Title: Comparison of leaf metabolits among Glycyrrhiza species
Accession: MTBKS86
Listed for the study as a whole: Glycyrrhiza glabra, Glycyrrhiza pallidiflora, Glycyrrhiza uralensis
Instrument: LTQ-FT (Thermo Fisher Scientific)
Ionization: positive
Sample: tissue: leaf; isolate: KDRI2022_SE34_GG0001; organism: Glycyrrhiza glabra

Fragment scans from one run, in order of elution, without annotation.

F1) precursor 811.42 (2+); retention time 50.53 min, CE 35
736.69 100
680.17 51
788.22 16
1164.52 14
666.18 13
737.48 13
1165.56 13
723.13 11
681.04 9
793.26 7

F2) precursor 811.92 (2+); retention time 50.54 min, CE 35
736.83 100
737.52 63
680.27 50
681.03 32
1165.53 19
789.01 18
723.05 18
666.29 14
788.35 13
793.70 11

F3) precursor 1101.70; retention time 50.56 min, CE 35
665.30 100
1083.56 29
647.32 27
485.28 19
1043.37 18
607.32 11
486.32 8
891.43 8
970.54 6
339.29 6

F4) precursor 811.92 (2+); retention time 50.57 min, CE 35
736.83 100
737.55 67
680.28 55
681.04 32
666.68 20
1165.55 20
788.38 19
723.07 18
789.06 15
793.70 12

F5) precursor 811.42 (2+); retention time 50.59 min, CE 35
736.71 100
680.18 49
788.23 19
737.51 17
666.19 14
1164.50 13
1165.56 13
722.73 11
793.70 9
681.03 7

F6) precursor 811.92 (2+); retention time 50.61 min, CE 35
737.09 100
680.31 32
681.00 22
788.69 19
723.10 14
1165.56 13
737.98 9
666.21 8
794.16 8
1166.57 7

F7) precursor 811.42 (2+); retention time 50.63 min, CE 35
736.68 100
680.15 46
788.22 17
737.52 16
1165.54 13
1164.53 13
666.18 12
722.68 11
681.06 10
1065.53 6

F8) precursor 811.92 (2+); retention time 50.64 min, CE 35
736.87 100
680.28 44
737.56 38
788.63 23
681.05 23
1165.54 19
723.04 16
666.26 12
793.78 11
1166.56 8

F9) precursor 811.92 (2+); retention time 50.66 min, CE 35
736.78 100
737.53 72
680.29 54
681.04 33
788.65 28
723.09 21
1165.58 19
666.26 14
1166.56 10
1066.52 9

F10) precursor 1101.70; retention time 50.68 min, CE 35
665.31 100
647.30 26
1083.53 26
485.31 19
1043.48 18
607.23 9
891.43 8
486.32 7
892.44 6
970.39 4

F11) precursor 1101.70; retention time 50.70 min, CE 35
665.27 100
647.31 30
1083.70 28
485.33 18
1043.48 17
607.28 9
486.23 8
891.37 8
892.45 6
970.45 6

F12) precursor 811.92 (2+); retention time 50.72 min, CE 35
736.81 100
737.55 69
680.26 53
788.65 30
681.02 26
1165.59 21
666.58 17
722.81 13
793.79 12
1166.61 11

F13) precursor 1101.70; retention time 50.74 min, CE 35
665.29 100
1083.53 29
647.41 27
1043.51 18
485.29 16
607.27 11
486.28 9
891.41 7
892.37 6
504.29 5

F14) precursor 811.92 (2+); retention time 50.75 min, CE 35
736.82 100
680.29 51
737.52 49
788.62 25
681.04 23
1165.59 21
666.32 13
722.90 13
794.09 10
802.26 10

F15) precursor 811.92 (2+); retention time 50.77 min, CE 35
736.81 100
680.27 51
737.52 45
788.60 24
681.04 22
1165.57 20
722.88 13
666.45 11
793.70 10
1222.59 9

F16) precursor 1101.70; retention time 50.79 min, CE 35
665.29 100
1083.61 30
647.37 28
485.31 19
1043.42 16
607.31 10
486.35 7
891.38 7
970.43 6
892.45 5

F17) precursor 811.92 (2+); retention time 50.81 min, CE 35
737.08 100
680.28 28
680.89 22
789.07 14
1165.57 12
738.02 11
788.36 8
666.24 8
1166.57 8
722.83 8

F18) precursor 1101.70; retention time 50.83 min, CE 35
665.26 100
1083.59 27
647.32 26
485.32 18
1043.40 16
607.25 10
892.40 9
486.29 8
891.37 6
504.29 4

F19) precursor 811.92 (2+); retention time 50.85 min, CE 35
736.81 100
680.28 47
737.51 43
681.03 20
1165.56 18
788.46 16
666.25 13
722.87 12
794.13 10
802.19 9

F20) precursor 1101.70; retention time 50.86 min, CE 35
665.28 100
1083.55 29
647.29 26
485.30 18
1043.53 15
607.34 11
486.20 8
892.45 7
339.29 6
891.35 6

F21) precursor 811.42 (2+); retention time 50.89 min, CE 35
736.73 100
680.16 48
737.55 21
788.53 16
666.22 14
1165.56 14
722.78 13
1164.55 11
680.92 10
794.05 7

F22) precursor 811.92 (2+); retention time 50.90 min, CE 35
737.53 100
736.75 91
680.22 47
681.03 45
788.67 30
1165.54 20
723.59 16
1166.53 16
793.82 15
666.25 14

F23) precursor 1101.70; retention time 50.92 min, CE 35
665.30 100
1083.58 31
647.29 28
485.33 18
1043.48 18
607.29 10
486.33 10
891.40 7
970.58 6
892.42 5

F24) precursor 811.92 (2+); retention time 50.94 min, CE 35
737.02 100
680.28 33
681.07 18
1165.56 14
788.37 12
722.87 10
666.32 10
789.04 9
793.77 7
737.96 6

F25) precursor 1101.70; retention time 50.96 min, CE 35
665.24 100
1083.56 30
647.29 29
1043.40 19
485.30 18
607.24 9
486.32 8
891.37 6
892.43 6
339.13 5

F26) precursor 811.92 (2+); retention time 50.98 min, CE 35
736.76 100
737.49 78
680.26 58
681.02 33
1165.57 24
789.04 18
788.37 18
666.23 14
722.80 14
1166.53 12

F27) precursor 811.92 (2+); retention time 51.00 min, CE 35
736.83 100
737.53 56
680.29 53
680.93 20
1165.58 20
788.44 18
666.30 15
722.89 14
789.09 11
1164.63 11

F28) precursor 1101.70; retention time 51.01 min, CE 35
665.28 100
647.33 30
1083.68 29
485.27 20
1043.45 17
607.25 11
486.32 9
891.39 8
892.46 7
970.42 6

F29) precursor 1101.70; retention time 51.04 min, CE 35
665.31 100
647.29 30
1083.66 26
1043.43 16
485.32 16
607.32 9
486.24 8
892.36 6
891.44 6
970.53 5

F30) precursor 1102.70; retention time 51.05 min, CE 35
665.26 100
666.38 49
1084.59 30
647.29 27
485.30 21
1083.60 18
486.26 16
648.35 16
1044.42 15
892.38 12

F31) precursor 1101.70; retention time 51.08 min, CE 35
665.27 100
647.27 30
1083.58 28
1043.40 18
485.30 17
607.32 9
486.33 8
892.31 6
970.47 6
891.40 5

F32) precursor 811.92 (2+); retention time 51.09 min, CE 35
737.01 100
680.33 39
788.59 18
1165.58 15
681.08 14
666.66 12
722.93 10
793.72 7
1164.57 7
1222.56 6

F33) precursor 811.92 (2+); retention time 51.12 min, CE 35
736.85 100
680.29 47
737.60 43
681.04 23
1165.56 19
723.12 16
788.38 15
666.28 12
789.04 12
793.71 9

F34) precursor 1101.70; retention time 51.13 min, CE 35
665.27 100
1083.57 31
647.31 30
485.31 21
1043.43 16
607.28 9
891.39 8
486.32 7
339.25 6
892.41 5

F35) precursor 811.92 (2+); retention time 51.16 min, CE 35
736.87 100
680.28 49
737.57 38
680.92 18
788.41 18
1165.59 16
722.91 12
666.45 10
793.73 10
789.11 9

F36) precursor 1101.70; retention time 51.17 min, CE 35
665.29 100
1083.52 32
647.37 30
485.30 20
1043.43 18
607.29 10
486.31 7
891.36 7
892.30 6
970.44 6

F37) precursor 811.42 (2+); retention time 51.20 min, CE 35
736.74 100
680.15 49
737.51 20
788.24 19
1165.57 14
666.18 13
1164.50 13
722.73 12
680.98 12
1222.54 6

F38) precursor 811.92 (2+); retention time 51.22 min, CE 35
736.87 100
680.29 47
737.58 43
788.59 24
681.05 23
1165.57 18
666.28 12
722.85 10
1164.63 9
802.22 9

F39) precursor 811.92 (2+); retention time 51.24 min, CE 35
736.81 100
680.29 50
737.53 42
788.57 25
681.03 22
1165.55 19
722.87 13
666.32 13
1164.55 9
1066.57 8

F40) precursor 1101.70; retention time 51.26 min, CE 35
665.27 100
1083.57 31
647.32 31
485.29 18
1043.37 17
607.30 11
486.24 7
891.43 7
339.16 6
970.40 5

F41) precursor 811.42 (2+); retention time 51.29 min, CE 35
736.71 100
680.19 52
737.48 29
1165.59 18
788.41 15
666.18 15
722.76 14
681.01 14
1164.55 13
1222.57 7

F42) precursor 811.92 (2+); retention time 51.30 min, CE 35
737.02 100
680.34 39
788.60 20
681.07 15
1165.56 14
723.05 13
666.61 9
738.00 8
793.75 7
1222.58 6

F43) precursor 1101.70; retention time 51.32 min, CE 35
665.29 100
1083.57 31
647.36 28
485.31 19
1043.47 18
607.33 9
486.22 8
892.45 6
891.37 6
339.28 6

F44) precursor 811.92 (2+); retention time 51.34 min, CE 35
736.87 100
680.34 50
737.57 37
788.59 24
1165.55 20
681.09 18
723.04 17
666.62 13
793.72 9
1066.52 8

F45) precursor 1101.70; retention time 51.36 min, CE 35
665.28 100
1083.59 29
647.24 26
1043.38 17
485.31 16
891.40 8
607.38 8
486.30 8
892.47 7
339.13 5

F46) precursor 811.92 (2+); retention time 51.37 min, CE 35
736.82 100
737.53 50
680.29 49
681.05 25
1165.58 20
788.44 17
666.30 15
722.88 13
789.10 11
794.07 10

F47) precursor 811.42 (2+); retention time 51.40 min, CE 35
736.70 100
680.18 54
788.20 19
737.49 15
1164.55 15
666.18 13
722.72 13
1165.57 12
680.97 7
1065.52 6

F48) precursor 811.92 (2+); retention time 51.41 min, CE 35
737.10 100
680.97 28
680.24 26
738.03 14
789.00 14
1165.52 13
666.27 9
1166.52 9
722.80 8
667.01 7

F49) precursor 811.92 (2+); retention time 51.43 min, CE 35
737.05 100
680.46 30
788.62 17
681.11 16
1165.56 13
723.09 12
666.58 12
737.99 9
1166.58 7
793.77 7

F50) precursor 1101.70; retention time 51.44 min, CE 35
665.27 100
1083.54 29
647.33 27
1043.49 19
485.32 16
607.21 8
486.24 8
970.51 6
891.41 6
892.41 6

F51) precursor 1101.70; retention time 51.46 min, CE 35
665.29 100
1083.66 32
647.30 29
485.30 18
1043.48 17
607.26 10
486.22 8
891.41 6
970.52 6
892.44 6

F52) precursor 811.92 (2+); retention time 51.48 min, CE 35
736.84 100
680.61 76
737.50 66
788.67 27
1165.62 22
666.28 14
722.81 14
723.60 13
1166.62 13
679.88 12

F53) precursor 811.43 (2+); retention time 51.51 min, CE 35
736.75 100
680.16 55
737.50 36
1165.60 19
788.29 18
666.17 15
681.03 14
722.80 12
1164.53 11
1222.59 8

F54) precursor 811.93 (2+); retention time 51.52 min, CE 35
736.82 100
737.54 58
680.27 52
681.05 27
788.63 27
1165.55 21
722.85 12
802.26 11
1166.55 10
793.72 10

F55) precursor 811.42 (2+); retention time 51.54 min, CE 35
736.74 100
680.50 44
737.51 21
788.23 16
679.85 14
666.22 14
1165.60 14
1164.53 12
722.74 12
789.07 7

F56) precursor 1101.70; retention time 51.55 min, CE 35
665.27 100
1083.55 30
647.36 28
485.33 18
1043.47 16
607.33 10
892.40 8
486.32 7
891.39 6
339.23 6

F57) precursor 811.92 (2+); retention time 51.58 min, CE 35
737.03 100
680.26 35
681.05 19
1165.55 13
788.38 12
722.90 10
666.22 9
738.03 9
789.10 8
793.77 7

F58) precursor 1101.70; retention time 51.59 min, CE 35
665.28 100
647.37 28
1083.57 24
1043.39 22
485.28 20
607.23 12
891.35 6
486.29 6
859.32 6
892.46 5

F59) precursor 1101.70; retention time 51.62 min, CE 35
665.27 100
1083.61 29
647.37 28
485.31 18
1043.41 17
607.33 11
891.43 7
486.21 7
339.25 5
892.35 5

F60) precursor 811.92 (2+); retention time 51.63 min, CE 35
736.82 100
680.26 58
737.56 58
681.05 28
1165.57 22
789.02 17
788.37 14
722.80 13
666.28 13
793.76 12
